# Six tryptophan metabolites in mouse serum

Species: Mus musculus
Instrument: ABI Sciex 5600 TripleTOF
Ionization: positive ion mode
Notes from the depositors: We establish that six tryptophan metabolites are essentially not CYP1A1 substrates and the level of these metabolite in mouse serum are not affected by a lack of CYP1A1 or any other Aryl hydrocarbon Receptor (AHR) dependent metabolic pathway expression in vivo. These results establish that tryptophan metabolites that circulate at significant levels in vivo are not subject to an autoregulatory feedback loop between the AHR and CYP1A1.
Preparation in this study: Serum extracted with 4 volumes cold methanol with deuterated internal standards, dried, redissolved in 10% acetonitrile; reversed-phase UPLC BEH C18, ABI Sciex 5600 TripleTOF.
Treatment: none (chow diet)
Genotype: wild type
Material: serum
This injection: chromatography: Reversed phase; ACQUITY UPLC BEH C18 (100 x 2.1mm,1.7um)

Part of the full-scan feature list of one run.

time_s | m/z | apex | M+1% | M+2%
554 | 173.078 | 1.2e2 | - | -
554 | 179.105 | 9.5e1 | - | -
557 | 158.961 | 9.5e2 | 11 | -
557 | 341.194 | 9.4e2 | - | -
557 | 554.244 | 4.1e2 | - | -
557 | 211.095 | 3.0e2 | - | -
557 | 337.161 | 2.2e2 | - | -
557 | 570.216 | 2.1e2 | - | -
557 | 195.912 | 1.8e2 | - | -
557 | 313.139 | 1.7e2 | - | -
557 | 126.959 | 1.4e2 | - | -
557 | 237.145 | 1.2e2 | - | -
557 | 186.956 | 1.2e2 | - | -
557 | 213.110 | 1.2e2 | - | -
560 | 413.176 | 3.0e2 | - | -
560 | 221.115 | 2.0e2 | - | -
560 | 190.932 | 1.6e2 | - | -
560 | 249.184 | 1.3e2 | - | -
560 | 283.186 | 1.3e2 | - | -
560 | 327.176 | 1.3e2 | - | -
560 | 98.960 | 1.0e2 | - | -
562 | 777.868 | 4.9e2 | - | -
562 | 777.981 | 4.7e2 | - | -
562 | 875.103 | 4.6e2 | - | -
562 | 875.229 | 4.5e2 | - | -
562 | 241.142 | 3.9e2 | - | -
562 | 874.978 | 3.8e2 | - | -
562 | 874.851 | 3.7e2 | - | -
562 | 387.200 | 3.5e2 | - | -
562 | 277.143 | 2.4e2 | - | -
562 | 293.134 | 2.0e2 | - | -
562 | 777.315 | 1.9e2 | - | -
562 | 324.181 | 1.6e2 | - | -
562 | 221.154 | 1.4e2 | - | -
562 | 140.069 | 9.3e1 | - | -
562 | 53.844 | 7.0e1 | - | -
562 | 150.128 | 6.2e1 | - | -
565 | 759.304 | 1.3e3 | - | -
565 | 759.081 | 1.2e3 | 101 | -
565 | 976.105 | 1.2e3 | - | -
565 | 975.676 | 1.0e3 | - | -
565 | 976.246 | 8.8e2 | - | -
565 | 853.717 | 8.5e2 | - | -
565 | 854.466 | 8.0e2 | - | -
565 | 683.473 | 6.0e2 | - | -
565 | 975.529 | 6.0e2 | - | -
565 | 462.266 | 5.8e2 | 37 | -
565 | 327.140 | 5.5e2 | - | -
565 | 683.374 | 5.0e2 | - | -
565 | 759.637 | 4.9e2 | - | -
565 | 683.576 | 4.9e2 | - | -
565 | 777.761 | 3.5e2 | 104 | -
565 | 625.375 | 3.5e2 | - | -
565 | 237.109 | 3.2e2 | - | -
565 | 683.676 | 3.0e2 | - | -
565 | 778.198 | 2.5e2 | - | -
565 | 874.091 | 2.1e2 | - | -
565 | 237.150 | 1.9e2 | - | -
565 | 355.048 | 1.6e2 | - | -
565 | 999.823 | 1.6e2 | - | -
565 | 151.112 | 1.2e2 | - | -
565 | 128.950 | 1.0e2 | - | -
565 | 276.104 | 9.0e1 | - | -
570 | 538.278 | 1.4e3 | 31 | -
570 | 295.151 | 7.0e2 | - | -
570 | 569.207 | 2.6e2 | - | -
570 | 999.624 | 1.8e2 | - | -
570 | 296.615 | 1.3e2 | - | -
570 | 999.546 | 1.2e2 | - | -
570 | 231.098 | 7.7e1 | - | -
572 | 369.186 | 1.1e3 | - | -
572 | 329.197 | 6.4e2 | - | -
572 | 507.311 | 2.5e2 | - | -
572 | 181.084 | 1.4e2 | - | -
572 | 143.958 | 1.3e2 | - | -
572 | 69.993 | 1.1e2 | - | -
572 | 114.970 | 7.7e1 | - | -
575 | 161.095 | 1.5e2 | - | -
578 | 251.125 | 9.4e2 | - | -
578 | 223.094 | 8.7e2 | - | -
578 | 211.132 | 3.6e2 | - | -
578 | 72.937 | 9.4e1 | - | -
580 | 201.112 | 1.9e2 | - | -
583 | 543.310 | 1.1e3 | - | -
583 | 587.276 | 8.0e2 | - | -
583 | 317.089 | 7.7e2 | - | -
583 | 215.128 | 7.2e2 | - | -
583 | 207.138 | 4.4e2 | - | -
583 | 139.074 | 3.8e2 | - | -
583 | 333.886 | 3.7e2 | - | -
583 | 150.061 | 1.6e2 | - | -
583 | 309.168 | 1.2e2 | - | -
585 | 496.270 | 6.0e2 | - | -
585 | 223.132 | 4.7e2 | - | -
585 | 713.427 | 3.5e2 | - | -
585 | 195.136 | 1.2e2 | - | -
585 | 82.996 | 9.7e1 | - | -
588 | 514.279 | 5.2e2 | - | -
588 | 239.164 | 4.8e2 | - | -
588 | 297.165 | 4.8e2 | - | -
588 | 551.337 | 4.6e2 | 41 | -
588 | 355.174 | 3.6e2 | - | -
588 | 536.262 | 2.9e2 | - | -
588 | 89.939 | 1.6e2 | - | -
588 | 149.024 | 1.4e2 | - | -
591 | 139.111 | 4.0e2 | - | -
591 | 351.258 | 1.9e2 | - | -
591 | 163.075 | 1.1e2 | - | -
593 | 171.137 | 1.4e3 | - | -
593 | 369.187 | 7.1e2 | - | -
593 | 245.164 | 5.1e2 | - | -
593 | 121.100 | 3.3e2 | - | -
593 | 313.091 | 3.1e2 | - | -
593 | 217.105 | 2.7e2 | - | -
596 | 316.086 | 5.6e2 | - | -
596 | 932.164 | 4.5e2 | - | -
596 | 515.288 | 3.9e2 | - | -
596 | 313.158 | 3.6e2 | - | -
596 | 275.126 | 2.8e2 | - | -
596 | 265.140 | 2.3e2 | - | -
596 | 237.109 | 1.8e2 | - | -
596 | 307.082 | 1.6e2 | - | -
596 | 143.958 | 1.4e2 | - | -
596 | 108.080 | 1.3e2 | - | -
596 | 84.994 | 1.2e2 | - | -
598 | 288.188 | 1.0e3 | - | -
598 | 311.146 | 9.3e2 | - | -
598 | 350.253 | 8.0e2 | - | -
598 | 358.107 | 4.1e2 | - | -
598 | 595.364 | 3.9e2 | 28 | -
598 | 335.127 | 1.8e2 | - | -
598 | 341.093 | 1.6e2 | - | -
598 | 124.086 | 1.5e2 | - | -
598 | 113.962 | 1.4e2 | - | -
598 | 249.182 | 1.3e2 | - | -
598 | 235.132 | 1.2e2 | - | -
598 | 361.232 | 9.0e1 | - | -
601 | 125.096 | 7.1e2 | - | -
601 | 389.249 | 4.4e2 | - | -
601 | 171.101 | 3.3e2 | - | -
601 | 157.121 | 2.7e2 | - | -
601 | 366.139 | 2.6e2 | - | -
601 | 203.128 | 1.8e2 | - | -
601 | 392.287 | 1.8e2 | - | -
601 | 126.961 | 1.7e2 | - | -
601 | 267.157 | 1.6e2 | - | -
601 | 128.949 | 1.6e2 | - | -
601 | 186.955 | 1.2e2 | - | -
601 | 123.080 | 1.1e2 | - | -
601 | 55.934 | 1.0e2 | - | -
601 | 230.142 | 9.2e1 | - | -
601 | 62.865 | 9.0e1 | - | -
601 | 221.115 | 6.5e1 | - | -
604 | 639.391 | 2.7e2 | - | -
604 | 497.273 | 2.4e2 | - | -
604 | 141.958 | 1.6e2 | - | -
606 | 441.207 | 1.0e2 | - | -
609 | 427.192 | 2.4e2 | - | -
611 | 971.916 | 1.0e3 | 181 | -
611 | 683.415 | 2.8e2 | - | -
611 | 473.323 | 2.8e2 | - | -
614 | 972.028 | 1.4e3 | 125 | -
614 | 845.514 | 1.4e3 | - | -
614 | 211.133 | 1.4e3 | - | -
614 | 775.391 | 9.0e2 | - | -
614 | 932.262 | 5.6e2 | - | -
614 | 932.163 | 4.9e2 | - | -
614 | 934.561 | 3.8e2 | - | -
614 | 151.074 | 3.4e2 | - | -
614 | 425.166 | 2.8e2 | - | -
614 | 934.665 | 2.6e2 | - | -
614 | 875.028 | 2.4e2 | - | -
614 | 986.003 | 1.5e2 | - | -
614 | 193.121 | 1.3e2 | - | -
614 | 307.151 | 1.1e2 | - | -
617 | 950.244 | 6.8e2 | - | -
617 | 343.175 | 5.9e2 | - | -
617 | 343.212 | 5.2e2 | - | -
617 | 806.565 | 3.8e2 | - | -
617 | 758.568 | 3.7e2 | 36 | -
617 | 847.613 | 3.7e2 | - | -
617 | 255.158 | 3.6e2 | - | -
617 | 369.351 | 2.6e2 | - | -
617 | 297.164 | 2.0e2 | - | -
617 | 335.125 | 1.9e2 | - | -
617 | 279.157 | 1.4e2 | - | -
617 | 53.845 | 9.9e1 | - | -
617 | 140.068 | 9.3e1 | - | -
619 | 223.132 | 3.6e2 | - | -
619 | 934.372 | 2.3e2 | - | -
619 | 55.009 | 1.5e2 | - | -
619 | 236.166 | 1.1e2 | - | -
627 | 362.189 | 4.1e2 | - | -
627 | 978.478 | 3.3e2 | - | -
627 | 983.575 | 2.5e2 | 147 | -
629 | 875.626 | 1.4e3 | - | -
629 | 972.473 | 1.4e3 | 239 | -
629 | 873.929 | 1.3e3 | - | -
629 | 988.254 | 1.3e3 | 137 | -
629 | 875.824 | 1.1e3 | - | -
